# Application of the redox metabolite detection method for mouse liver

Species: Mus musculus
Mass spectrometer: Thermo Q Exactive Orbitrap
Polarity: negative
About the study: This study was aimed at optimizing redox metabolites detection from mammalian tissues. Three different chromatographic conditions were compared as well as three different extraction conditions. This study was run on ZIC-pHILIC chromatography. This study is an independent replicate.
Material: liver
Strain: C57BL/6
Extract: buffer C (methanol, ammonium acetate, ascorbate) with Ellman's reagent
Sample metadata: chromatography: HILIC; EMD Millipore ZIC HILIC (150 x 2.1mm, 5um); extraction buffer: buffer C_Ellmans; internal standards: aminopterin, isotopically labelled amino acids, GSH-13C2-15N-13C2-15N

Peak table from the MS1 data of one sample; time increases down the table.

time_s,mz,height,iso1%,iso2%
713,753.085,8.2e4,-,-
713,259.985,6.9e4,-,-
713,158.935,5.3e4,-,-
713,308.981,5.2e4,-,-
713,335.017,4.9e4,-,-
713,276.987,4.4e4,-,-
713,334.026,3.8e4,-,-
713,224.907,3.4e4,-,-
713,390.982,3.3e4,-,-
714,492.932,4.3e4,-,-
715,365.037,6.5e4,-,-
715,98.956,6.1e4,-,-
715,339.918,5.0e4,-,-
715,186.004,4.9e4,-,-
715,276.558,4.3e4,-,-
715,194.928,4.0e4,-,-
715,96.009,3.5e4,-,-
717,173.009,1.4e5,-,-
717,154.015,9.3e4,-,-
717,185.155,8.6e4,-,-
717,185.082,6.3e4,-,-
717,554.125,6.0e4,-,-
717,442.018,5.9e4,-,-
717,74.991,5.1e4,-,-
717,185.118,3.6e4,-,-
717,232.925,3.6e4,-,-
717,347.039,3.5e4,-,-
720,110.025,1.7e5,-,-
720,317.936,1.2e5,-,-
720,152.997,1.0e5,-,-
720,262.153,3.9e4,-,-
720,242.221,3.8e4,-,-
720,281.969,3.2e4,-,-
722,197.966,1.9e5,-,-
722,220.972,1.1e5,-,-
722,254.991,9.7e4,-,-
722,224.083,5.2e4,-,-
722,159.066,4.5e4,-,-
722,323.029,3.9e4,-,-
722,339.993,3.4e4,-,-
724,198.002,3.3e5,-,-
724,197.913,1.8e5,-,-
724,123.994,1.6e5,-,-
724,223.028,6.6e4,-,-
724,335.017,4.6e4,-,-
724,221.964,4.5e4,-,-
724,661.923,3.8e4,-,-
724,496.902,3.3e4,-,-
726,338.989,3.9e5,-,-
726,198.007,2.0e5,-,-
726,153.990,2.0e5,-,-
726,239.060,7.3e4,-,-
726,287.923,5.6e4,-,-
726,418.951,5.2e4,-,-
726,259.984,5.1e4,-,-
726,462.896,5.0e4,-,-
726,366.987,4.6e4,-,-
728,138.986,2.3e5,-,-
728,197.911,2.1e5,-,-
728,197.958,2.0e5,-,-
728,198.061,1.9e5,-,-
728,124.987,1.4e5,-,-
728,105.022,1.1e5,-,-
728,110.000,9.0e4,-,-
728,538.922,8.6e4,-,-
728,434.927,7.5e4,9,-
728,224.083,6.3e4,-,-
728,286.060,5.1e4,-,-
728,359.908,4.2e4,-,-
728,312.173,3.7e4,-,-
730,135.986,4.7e5,-,-
730,115.077,3.6e5,-,-
730,253.944,1.8e5,-,-
730,123.986,1.8e5,-,-
730,167.989,1.7e5,-,-
730,638.033,1.6e5,-,-
730,88.004,1.3e5,-,-
730,235.943,9.4e4,-,-
730,360.971,9.3e4,-,-
730,250.145,8.6e4,-,-
730,82.996,8.1e4,-,-
730,639.941,7.3e4,-,-
730,282.252,6.6e4,-,-
730,281.969,5.5e4,-,-
730,277.959,4.8e4,-,-
732,231.031,6.4e4,-,-
733,306.986,4.2e5,-,-
733,98.490,3.8e5,-,-
733,169.992,3.5e5,-,-
733,136.994,3.2e5,-,-
733,168.984,2.5e5,-,-
733,257.982,2.3e5,-,-
733,440.945,1.6e5,32,25
733,604.071,1.4e5,-,-
733,293.937,1.1e5,-,-
733,275.964,8.7e4,-,-
733,371.066,6.8e4,-,-
733,633.925,6.7e4,-,-
733,308.981,5.7e4,-,-
733,416.947,4.4e4,-,-
735,109.007,1.3e5,-,-
735,318.512,1.3e5,-,-
735,462.927,7.5e4,-,-
735,227.072,6.8e4,-,-
735,239.060,6.2e4,-,-
735,301.532,5.5e4,-,-
735,226.018,5.3e4,-,-
735,456.909,4.4e4,-,-
737,230.530,4.2e5,-,-
737,462.068,3.7e5,20,-
737,259.961,2.4e5,-,-
737,154.004,1.8e5,-,-
737,236.998,3.6e4,-,-
737,262.153,3.5e4,-,-
737,640.944,3.4e4,-,-
737,228.205,3.4e4,-,-
737,418.950,3.3e4,-,-
737,277.144,3.3e4,-,-
739,317.946,1.5e5,-,-
739,325.933,9.2e4,-,-
739,484.049,8.6e4,-,-
739,339.928,7.7e4,-,-
739,369.000,7.1e4,-,-
739,359.909,6.0e4,-,-
739,212.003,4.9e4,-,-
739,220.147,4.2e4,-,-
739,275.935,3.8e4,-,-
741,122.968,8.7e4,-,-
741,78.959,5.6e4,-,-
741,169.087,5.3e4,-,-
741,361.910,4.3e4,-,-
741,326.188,3.9e4,-,-
741,365.926,3.7e4,-,-
741,145.124,3.6e4,-,-
744,264.952,8.7e4,-,-
744,223.028,4.9e4,-,-
744,223.134,3.4e4,-,-
746,116.960,4.7e4,-,-
746,99.045,3.5e4,-,-
748,306.986,4.2e5,13,9
748,90.971,2.7e5,-,-
748,257.982,2.3e5,12,17
748,96.978,6.8e4,-,-
748,118.952,4.5e4,-,-
748,426.937,4.0e4,-,-
748,150.002,3.6e4,-,-
748,116.080,3.6e4,-,-
748,174.947,3.3e4,-,-
750,78.959,6.8e4,-,-
750,192.920,5.9e4,-,-
750,258.892,3.9e4,-,-
757,224.916,5.6e4,-,-
759,198.004,5.2e4,-,-
759,216.015,4.9e4,-,-
759,114.020,3.4e4,-,-
761,131.083,1.8e5,-,-
761,140.978,7.4e4,-,-
761,184.968,4.3e4,-,-
761,341.060,3.6e4,-,-
763,154.015,5.8e4,-,-
765,238.870,4.6e4,-,-
765,335.017,4.4e4,-,-
765,251.016,3.5e4,-,-
767,229.959,8.0e4,-,-
768,396.972,6.2e4,-,-
768,307.989,4.2e4,-,-
768,107.050,3.5e4,-,-
768,194.940,3.2e4,-,-
770,154.948,1.3e5,-,-
772,285.155,5.6e4,-,-
772,240.871,4.7e4,-,-
772,152.927,4.3e4,-,-
774,189.004,6.7e4,-,-
774,132.086,3.3e4,-,-
774,259.984,3.2e4,-,-
776,121.030,3.1e5,-,-
776,151.077,3.2e4,-,-
779,158.944,5.9e4,-,-
779,105.936,3.5e4,-,-
781,332.063,7.5e4,15,-
783,141.092,4.4e4,-,-
787,172.970,3.5e4,-,-
789,121.030,3.3e5,-,-
789,199.098,3.2e4,-,-
792,90.971,2.7e5,-,-
792,232.925,6.4e4,-,-
792,174.955,3.2e4,-,-
794,115.076,3.5e5,-,-
796,258.921,3.7e4,-,-
796,231.948,3.4e4,-,-
798,256.891,3.8e4,-,-
803,503.055,4.8e5,17,-
803,121.030,3.3e5,-,-
803,135.030,3.3e5,-,-
803,96.970,2.8e5,-,-
803,458.903,2.5e5,14,52
803,570.998,2.4e5,-,-
803,195.051,2.4e5,-,-
803,100.986,2.3e5,-,-
803,152.989,2.2e5,-,-
